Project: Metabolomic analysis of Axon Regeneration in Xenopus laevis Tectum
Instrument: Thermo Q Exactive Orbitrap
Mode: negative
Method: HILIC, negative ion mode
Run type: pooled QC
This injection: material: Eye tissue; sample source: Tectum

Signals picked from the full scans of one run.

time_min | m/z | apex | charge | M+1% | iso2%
11.73 | 218.963 | 1.6e3 | - | - | -
11.73 | 246.930 | 1.5e3 | - | - | -
11.73 | 325.185 | 1.5e3 | - | - | -
11.73 | 179.841 | 1.5e3 | - | - | -
11.73 | 217.963 | 1.5e3 | - | - | -
11.73 | 228.903 | 1.5e3 | - | - | -
11.73 | 108.901 | 1.3e3 | - | - | -
11.73 | 183.889 | 1.3e3 | - | - | -
11.73 | 230.900 | 1.2e3 | - | - | -
11.73 | 258.819 | 1.2e3 | - | - | -
11.73 | 218.874 | 8.9e2 | - | - | -
11.73 | 340.919 | 8.1e2 | - | - | -
11.73 | 191.946 | 7.3e2 | - | - | -
11.73 | 91.876 | 7.1e2 | - | - | -
11.73 | 789.406 | 6.4e2 | - | - | -
11.76 | 256.959 | 4.5e3 | - | - | -
11.76 | 137.008 | 1.6e3 | - | - | -
11.76 | 177.844 | 1.5e3 | - | - | -
11.76 | 90.994 | 1.5e3 | - | - | -
11.76 | 90.979 | 1.3e3 | - | - | -
11.76 | 398.951 | 1.2e3 | - | - | -
11.76 | 145.050 | 9.2e2 | - | - | -
11.76 | 186.918 | 8.5e2 | - | - | -
11.81 | 123.901 | 2.0e3 | - | - | -
11.84 | 136.862 | 2.1e4 | - | - | -
11.84 | 172.867 | 2.0e4 | - | - | -
11.84 | 163.839 | 1.9e4 | - | - | -
11.84 | 102.956 | 1.8e4 | - | - | -
11.84 | 128.959 | 1.7e4 | - | - | -
11.84 | 188.971 | 1.1e4 | - | - | -
11.84 | 164.927 | 9.3e3 | - | - | -
11.84 | 92.927 | 8.2e3 | - | - | -
11.84 | 107.993 | 8.1e3 | - | - | -
11.84 | 193.815 | 8.0e3 | - | - | -
11.84 | 258.916 | 7.1e3 | - | - | -
11.84 | 165.836 | 6.7e3 | - | - | -
11.84 | 170.944 | 6.6e3 | - | - | -
11.84 | 242.944 | 6.4e3 | - | - | -
11.84 | 146.938 | 5.5e3 | - | - | -
11.84 | 189.931 | 5.4e3 | - | - | -
11.84 | 126.880 | 5.4e3 | - | - | -
11.84 | 129.975 | 4.9e3 | - | - | -
11.84 | 248.887 | 4.6e3 | - | - | -
11.84 | 191.855 | 4.5e3 | - | - | -
11.84 | 148.007 | 4.1e3 | - | - | -
11.84 | 155.873 | 3.9e3 | - | - | -
11.84 | 316.948 | 3.2e3 | - | - | -
11.84 | 185.865 | 3.1e3 | - | - | -
11.84 | 196.947 | 3.0e3 | - | - | -
11.84 | 89.023 | 3.0e3 | - | - | -
11.84 | 171.870 | 2.9e3 | - | - | -
11.84 | 172.941 | 2.5e3 | - | - | -
11.84 | 188.933 | 2.5e3 | - | - | -
11.84 | 150.886 | 2.4e3 | - | - | -
11.84 | 206.944 | 2.3e3 | - | - | -
11.84 | 238.932 | 2.3e3 | - | - | -
11.84 | 126.935 | 2.3e3 | - | - | -
11.84 | 206.789 | 2.2e3 | - | - | -
11.84 | 162.982 | 1.6e3 | - | - | -
11.84 | 202.948 | 1.5e3 | - | - | -
11.84 | 226.966 | 1.4e3 | - | - | -
11.84 | 90.999 | 1.4e3 | - | - | -
11.84 | 324.874 | 1.4e3 | - | - | -
11.84 | 240.855 | 1.2e3 | - | - | -
11.84 | 208.940 | 1.1e3 | - | - | -
11.84 | 90.998 | 1.0e3 | - | - | -
11.84 | 182.899 | 9.3e2 | - | - | -
11.84 | 159.869 | 9.2e2 | - | - | -
11.87 | 160.843 | 1.2e4 | - | - | -
11.87 | 91.876 | 1.1e3 | - | - | -
11.90 | 362.970 | 1.0e3 | - | - | -
11.95 | 92.006 | 2.2e4 | - | - | -
11.95 | 102.956 | 1.4e4 | - | - | -
11.95 | 119.034 | 1.1e4 | - | - | -
11.95 | 92.927 | 8.7e3 | - | - | -
11.95 | 94.989 | 8.5e3 | - | - | -
11.95 | 107.993 | 7.7e3 | - | - | -
11.95 | 286.081 | 7.5e3 | - | - | -
11.95 | 127.000 | 7.0e3 | - | - | -
11.95 | 212.979 | 4.2e3 | - | - | -
11.95 | 117.018 | 9.6e2 | - | - | -
11.98 | 134.865 | 2.1e4 | - | - | -
11.98 | 257.819 | 1.8e4 | - | - | -
11.98 | 190.928 | 1.8e4 | - | - | -
11.98 | 170.870 | 1.6e4 | - | - | -
11.98 | 180.972 | 1.4e4 | - | - | -
11.98 | 136.862 | 1.4e4 | - | - | -
11.98 | 204.944 | 1.3e4 | - | - | -
11.98 | 163.839 | 1.1e4 | - | - | -
11.98 | 180.899 | 1.1e4 | - | - | -
11.98 | 172.867 | 9.8e3 | - | - | -
11.98 | 158.990 | 8.9e3 | - | - | -
11.98 | 193.815 | 7.7e3 | - | - | -
11.98 | 221.852 | 5.8e3 | - | - | -
11.98 | 259.816 | 5.8e3 | - | - | -
11.98 | 94.924 | 5.2e3 | - | - | -
11.98 | 136.861 | 5.0e3 | - | - | -
11.98 | 381.161 | 5.0e3 | - | - | -
11.98 | 105.959 | 4.9e3 | - | - | -
11.98 | 188.897 | 4.9e3 | - | - | -
11.98 | 236.087 | 4.4e3 | - | - | -
11.98 | 167.931 | 4.0e3 | - | - | -
11.98 | 194.988 | 4.0e3 | - | - | -
11.98 | 170.944 | 4.0e3 | - | - | -
11.98 | 140.912 | 3.8e3 | - | - | -
11.98 | 138.859 | 3.6e3 | - | - | -
11.98 | 344.979 | 3.6e3 | - | - | -
11.98 | 190.894 | 3.5e3 | - | - | -
11.98 | 191.855 | 2.8e3 | - | - | -
11.98 | 208.934 | 2.8e3 | - | - | -
11.98 | 162.902 | 2.2e3 | - | - | -
11.98 | 223.849 | 2.2e3 | - | - | -
11.98 | 182.988 | 2.0e3 | - | - | -
11.98 | 203.947 | 1.6e3 | - | - | -
11.98 | 164.899 | 1.4e3 | - | - | -
11.98 | 294.982 | 1.3e3 | - | - | -
11.98 | 81.977 | 8.2e2 | - | - | -
11.98 | 215.868 | 5.6e2 | - | - | -
11.98 | 211.830 | 4.7e2 | - | - | -
12.01 | 255.822 | 1.8e4 | - | - | -
12.01 | 155.873 | 7.5e3 | - | - | -
12.01 | 186.103 | 6.0e3 | - | - | -
12.01 | 198.808 | 4.9e3 | - | - | -
12.01 | 123.901 | 2.6e3 | - | - | -
12.01 | 157.872 | 2.4e3 | - | - | -
12.01 | 256.920 | 1.6e3 | - | - | -
12.01 | 240.005 | 1.5e3 | - | - | -
12.01 | 211.973 | 1.2e3 | - | - | -
12.01 | 192.891 | 6.7e2 | - | - | -
12.09 | 242.002 | 9.9e2 | - | - | -
12.11 | 158.846 | 1.9e4 | - | - | -
12.11 | 174.955 | 7.5e3 | - | - | -
12.11 | 128.959 | 6.6e3 | - | - | -
12.11 | 166.915 | 3.3e3 | - | - | -
12.11 | 160.837 | 1.7e3 | - | - | -
12.15 | 172.083 | 1.2e3 | - | - | -
12.15 | 312.973 | 1.0e3 | - | - | -
12.15 | 258.985 | 5.5e2 | - | - | -
12.20 | 383.157 | 1.8e3 | - | - | -
12.20 | 196.912 | 1.7e3 | - | - | -
12.20 | 232.109 | 1.7e3 | - | - | -
12.20 | 159.868 | 1.1e3 | - | - | -
12.20 | 138.019 | 6.6e2 | - | - | -
12.23 | 172.867 | 2.3e4 | - | - | -
12.23 | 180.972 | 2.3e4 | - | - | -
12.23 | 180.899 | 2.0e4 | - | - | -
12.23 | 128.959 | 1.9e4 | - | - | -
12.23 | 174.955 | 1.8e4 | - | - | -
12.23 | 127.000 | 1.7e4 | - | - | -
12.23 | 184.886 | 1.4e4 | - | - | -
12.23 | 286.081 | 1.3e4 | 1 | 14 | -
12.23 | 136.861 | 1.3e4 | - | - | -
12.23 | 188.971 | 1.0e4 | - | - | -
12.23 | 248.961 | 1.0e4 | - | - | -
12.23 | 186.883 | 8.8e3 | - | - | -
12.23 | 194.915 | 8.3e3 | - | - | -
12.23 | 155.873 | 8.2e3 | - | - | -
12.23 | 218.959 | 7.9e3 | - | - | -
12.23 | 258.916 | 7.7e3 | - | - | -
12.23 | 189.931 | 7.3e3 | - | - | -
12.23 | 126.880 | 7.3e3 | - | - | -
12.23 | 135.970 | 6.9e3 | - | - | -
12.23 | 182.896 | 6.3e3 | - | - | -
12.23 | 191.855 | 6.3e3 | - | - | -
12.23 | 200.119 | 6.0e3 | - | - | -
12.23 | 164.927 | 6.0e3 | - | - | -
12.23 | 203.947 | 5.9e3 | - | - | -
12.23 | 146.938 | 5.8e3 | - | - | -
12.23 | 129.975 | 5.4e3 | - | - | -
12.23 | 148.007 | 5.2e3 | - | - | -
12.23 | 165.836 | 4.9e3 | - | - | -
12.23 | 194.988 | 4.9e3 | - | - | -
12.23 | 170.944 | 4.9e3 | - | - | -
12.23 | 105.959 | 4.8e3 | - | - | -
12.23 | 272.932 | 4.6e3 | - | - | -
12.23 | 92.927 | 4.6e3 | - | - | -
12.23 | 248.887 | 4.1e3 | - | - | -
12.23 | 185.865 | 3.9e3 | - | - | -
12.23 | 228.994 | 3.8e3 | - | - | -
12.23 | 262.976 | 3.8e3 | - | - | -
12.23 | 242.944 | 3.7e3 | - | - | -
12.23 | 206.944 | 3.6e3 | - | - | -
12.23 | 316.948 | 3.6e3 | - | - | -
12.23 | 119.946 | 3.5e3 | - | - | -
12.23 | 128.877 | 3.5e3 | - | - | -
12.23 | 150.941 | 3.4e3 | - | - | -
12.23 | 179.902 | 3.2e3 | - | - | -
12.23 | 142.909 | 3.1e3 | - | - | -
12.23 | 118.930 | 3.1e3 | - | - | -
12.23 | 174.864 | 3.1e3 | - | - | -
12.23 | 192.928 | 3.0e3 | - | - | -
12.23 | 169.873 | 3.0e3 | - | - | -
12.23 | 162.902 | 2.9e3 | - | - | -
12.23 | 157.872 | 2.9e3 | - | - | -
12.23 | 188.933 | 2.8e3 | - | - | -
12.23 | 264.935 | 2.7e3 | - | - | -
12.23 | 298.097 | 2.7e3 | - | - | -
12.23 | 168.875 | 2.7e3 | - | - | -
12.23 | 171.870 | 2.6e3 | - | - | -
12.23 | 421.227 | 2.6e3 | - | - | -
12.23 | 196.947 | 2.6e3 | - | - | -
12.23 | 159.878 | 2.5e3 | - | - | -
12.23 | 238.932 | 2.5e3 | - | - | -
12.23 | 262.903 | 2.5e3 | - | - | -
12.23 | 330.964 | 2.5e3 | - | - | -
12.23 | 284.081 | 2.4e3 | - | - | -
12.23 | 183.848 | 2.4e3 | - | - | -
12.23 | 157.870 | 2.0e3 | - | - | -
12.23 | 307.961 | 2.0e3 | - | - | -
12.23 | 238.858 | 2.0e3 | - | - | -
12.23 | 206.789 | 1.9e3 | - | - | -
12.23 | 182.988 | 1.9e3 | - | - | -
12.23 | 178.815 | 1.9e3 | - | - | -
12.23 | 250.884 | 1.8e3 | - | - | -
12.23 | 150.925 | 1.7e3 | - | - | -
12.23 | 176.817 | 1.7e3 | - | - | -
12.23 | 142.896 | 1.7e3 | - | - | -
12.23 | 181.899 | 1.7e3 | - | - | -
12.23 | 208.940 | 1.6e3 | - | - | -
12.23 | 286.948 | 1.6e3 | - | - | -
12.23 | 146.965 | 1.6e3 | - | - | -
12.23 | 208.826 | 1.6e3 | - | - | -
12.23 | 382.164 | 1.6e3 | - | - | -
12.23 | 326.904 | 1.6e3 | - | - | -
12.23 | 257.919 | 1.5e3 | - | - | -
12.23 | 75.007 | 1.5e3 | - | - | -
12.23 | 185.845 | 1.5e3 | - | - | -
12.23 | 263.115 | 1.4e3 | - | - | -
12.23 | 194.924 | 1.3e3 | - | - | -
12.23 | 208.786 | 1.3e3 | - | - | -
12.23 | 114.016 | 1.3e3 | - | - | -
12.23 | 142.974 | 1.3e3 | - | - | -
12.23 | 197.889 | 1.2e3 | - | - | -
12.23 | 130.957 | 1.2e3 | - | - | -
12.23 | 224.803 | 1.2e3 | - | - | -
12.23 | 277.131 | 1.2e3 | - | - | -
12.23 | 116.971 | 1.1e3 | - | - | -
12.23 | 249.942 | 1.1e3 | - | - | -
12.23 | 91.876 | 1.1e3 | - | - | -
12.23 | 197.963 | 1.1e3 | - | - | -
12.23 | 231.932 | 1.1e3 | - | - | -
12.23 | 120.927 | 1.1e3 | - | - | -
12.23 | 115.003 | 1.0e3 | - | - | -
12.23 | 265.148 | 1.0e3 | - | - | -
12.23 | 192.051 | 9.9e2 | - | - | -
12.23 | 398.951 | 9.6e2 | - | - | -
12.23 | 168.989 | 8.9e2 | - | - | -
12.23 | 138.906 | 8.9e2 | - | - | -
12.23 | 156.895 | 8.8e2 | - | - | -
12.23 | 125.872 | 8.6e2 | - | - | -
12.23 | 187.106 | 8.5e2 | - | - | -
12.23 | 178.904 | 7.6e2 | - | - | -
12.23 | 153.991 | 6.1e2 | - | - | -
12.23 | 272.062 | 6.0e2 | - | - | -
12.26 | 244.985 | 3.6e3 | - | - | -
12.26 | 160.845 | 1.7e3 | - | - | -
12.26 | 87.712 | 9.2e2 | - | - | -
12.26 | 254.012 | 5.7e2 | - | - | -
12.31 | 116.927 | 9.4e2 | - | - | -
12.37 | 128.959 | 1.6e4 | - | - | -
12.37 | 102.956 | 1.1e4 | - | - | -
12.37 | 186.103 | 1.0e4 | - | - | -
12.37 | 184.886 | 9.8e3 | - | - | -
12.37 | 381.160 | 9.1e3 | - | - | -
12.37 | 214.135 | 8.2e3 | - | - | -
12.37 | 123.901 | 5.9e3 | - | - | -
12.37 | 259.050 | 4.4e3 | - | - | -
12.37 | 166.915 | 4.3e3 | - | - | -
12.37 | 173.084 | 4.0e3 | - | - | -
12.37 | 169.873 | 3.3e3 | - | - | -
12.37 | 182.022 | 3.2e3 | - | - | -
12.37 | 223.849 | 3.2e3 | - | - | -
12.37 | 168.912 | 3.0e3 | - | - | -
12.37 | 222.080 | 2.7e3 | - | - | -
12.37 | 177.844 | 2.7e3 | - | - | -
12.37 | 305.963 | 2.6e3 | - | - | -
12.37 | 250.112 | 2.6e3 | - | - | -
12.37 | 206.013 | 2.5e3 | - | - | -
12.37 | 270.065 | 2.5e3 | - | - | -
12.37 | 135.075 | 2.4e3 | - | - | -
12.37 | 307.961 | 2.2e3 | - | - | -
12.37 | 156.056 | 2.1e3 | - | - | -
12.37 | 125.898 | 2.1e3 | - | - | -
12.37 | 230.007 | 2.0e3 | - | - | -
12.37 | 391.189 | 1.9e3 | - | - | -
12.37 | 157.862 | 1.9e3 | - | - | -
12.37 | 161.875 | 1.8e3 | - | - | -
12.37 | 231.071 | 1.7e3 | - | - | -
12.37 | 260.141 | 1.7e3 | - | - | -
12.37 | 220.960 | 1.7e3 | - | - | -
12.37 | 214.880 | 1.6e3 | - | - | -
12.37 | 204.791 | 1.6e3 | - | - | -
12.37 | 210.824 | 1.5e3 | - | - | -
12.37 | 178.977 | 1.5e3 | - | - | -
12.37 | 221.800 | 1.4e3 | - | - | -
12.37 | 167.836 | 1.4e3 | - | - | -
12.37 | 257.047 | 1.4e3 | - | - | -
12.37 | 141.867 | 1.4e3 | - | - | -
12.37 | 246.125 | 1.3e3 | - | - | -
12.37 | 184.019 | 1.2e3 | - | - | -
12.37 | 238.093 | 1.1e3 | - | - | -
12.37 | 121.028 | 1.1e3 | - | - | -
12.37 | 408.179 | 1.0e3 | - | - | -
12.37 | 190.858 | 9.7e2 | - | - | -
12.37 | 87.711 | 9.2e2 | - | - | -
12.37 | 247.890 | 9.1e2 | - | - | -
12.37 | 112.987 | 9.0e2 | - | - | -
12.39 | 92.006 | 1.9e4 | - | - | -
12.39 | 119.034 | 7.8e3 | - | - | -
12.39 | 89.023 | 2.7e3 | - | - | -
12.39 | 90.993 | 8.5e2 | - | - | -
12.39 | 87.008 | 7.4e2 | - | - | -
12.39 | 163.846 | 5.8e2 | - | - | -
12.39 | 274.932 | 5.7e2 | - | - | -
12.42 | 82.971 | 1.7e4 | - | - | -
12.42 | 197.803 | 1.6e3 | - | - | -
12.42 | 107.022 | 5.7e2 | - | - | -
12.45 | 107.993 | 6.6e3 | - | - | -
12.45 | 80.973 | 1.6e3 | - | - | -
12.48 | 128.959 | 1.5e4 | - | - | -
12.48 | 193.815 | 1.4e4 | - | - | -
12.48 | 221.852 | 1.1e4 | - | - | -
12.48 | 180.899 | 1.1e4 | - | - | -
12.48 | 219.855 | 9.1e3 | - | - | -
12.48 | 259.816 | 5.4e3 | - | - | -
12.48 | 94.989 | 4.6e3 | - | - | -
12.48 | 159.844 | 3.8e3 | - | - | -
12.48 | 439.684 | 2.5e3 | - | - | -
12.48 | 188.861 | 1.5e3 | - | - | -
12.48 | 231.932 | 1.3e3 | - | - | -
12.48 | 243.755 | 1.1e3 | - | - | -
12.48 | 256.822 | 6.1e2 | - | - | -
12.48 | 205.842 | 5.2e2 | - | - | -
12.56 | 132.867 | 1.1e4 | - | - | -
12.56 | 312.973 | 5.4e2 | - | - | -
12.59 | 119.034 | 7.7e3 | - | - | -
12.59 | 107.993 | 5.4e3 | - | - | -
12.59 | 87.710 | 9.6e2 | - | - | -
12.59 | 789.423 | 9.5e2 | - | - | -
12.61 | 187.860 | 2.0e4 | - | - | -
12.61 | 189.858 | 1.5e4 | - | - | -
12.61 | 180.972 | 7.6e3 | - | - | -
12.64 | 284.081 | 1.0e3 | - | - | -
12.64 | 186.918 | 5.6e2 | - | - | -
12.69 | 92.927 | 6.7e3 | - | - | -
12.69 | 94.924 | 4.5e3 | - | - | -
12.69 | 259.816 | 3.8e3 | - | - | -
12.69 | 96.959 | 1.5e3 | - | - | -
12.69 | 256.822 | 5.8e2 | - | - | -
12.69 | 277.131 | 5.3e2 | - | - | -
12.72 | 258.047 | 1.1e4 | - | - | -
12.72 | 381.161 | 5.6e3 | - | - | -
12.72 | 134.894 | 5.0e3 | - | - | -
12.72 | 87.713 | 7.8e2 | - | - | -
12.75 | 158.846 | 2.3e4 | - | - | -
12.75 | 210.061 | 1.9e4 | - | - | -
12.75 | 219.855 | 1.4e4 | - | - | -
12.75 | 257.819 | 1.3e4 | - | - | -
12.75 | 180.973 | 1.2e4 | - | - | -
12.75 | 221.852 | 1.2e4 | - | - | -
12.75 | 255.822 | 1.2e4 | - | - | -
12.75 | 161.842 | 1.1e4 | - | - | -
12.75 | 91.001 | 1.0e4 | - | - | -
12.75 | 190.928 | 7.6e3 | - | - | -
12.75 | 127.000 | 7.5e3 | - | - | -
12.75 | 204.944 | 6.6e3 | - | - | -
12.75 | 172.867 | 6.4e3 | - | - | -
12.75 | 198.808 | 5.9e3 | - | - | -
12.75 | 148.007 | 4.1e3 | - | - | -
12.75 | 135.970 | 3.5e3 | - | - | -
12.75 | 140.912 | 2.4e3 | - | - | -
12.75 | 197.803 | 1.5e3 | - | - | -
12.77 | 219.845 | 7.9e2 | - | - | -
12.77 | 159.869 | 7.8e2 | - | - | -
12.85 | 82.971 | 1.8e4 | - | - | -
12.85 | 158.990 | 6.8e3 | - | - | -
12.85 | 102.956 | 6.7e3 | - | - | -
12.85 | 179.841 | 2.8e3 | - | - | -
12.88 | 142.909 | 2.7e3 | - | - | -
12.88 | 87.711 | 9.6e2 | - | - | -
12.88 | 789.381 | 9.0e2 | - | - | -
12.91 | 189.857 | 1.6e4 | - | - | -
12.91 | 186.103 | 4.9e3 | - | - | -
12.91 | 200.119 | 4.2e3 | - | - | -
12.91 | 240.005 | 1.2e3 | - | - | -
12.91 | 246.125 | 9.5e2 | - | - | -
12.91 | 211.973 | 9.3e2 | - | - | -
12.91 | 249.099 | 8.4e2 | - | - | -
12.91 | 168.831 | 7.6e2 | - | - | -
12.91 | 210.823 | 6.5e2 | - | - | -
12.94 | 170.870 | 1.2e4 | - | - | -
12.94 | 127.000 | 9.9e3 | - | - | -
12.94 | 190.928 | 8.0e3 | - | - | -
12.94 | 172.867 | 7.6e3 | - | - | -
12.94 | 204.944 | 6.2e3 | - | - | -
12.94 | 189.931 | 5.0e3 | - | - | -
12.94 | 203.947 | 3.3e3 | - | - | -
12.94 | 164.927 | 2.2e3 | - | - | -
12.94 | 146.938 | 2.1e3 | - | - | -
12.94 | 188.971 | 2.1e3 | - | - | -
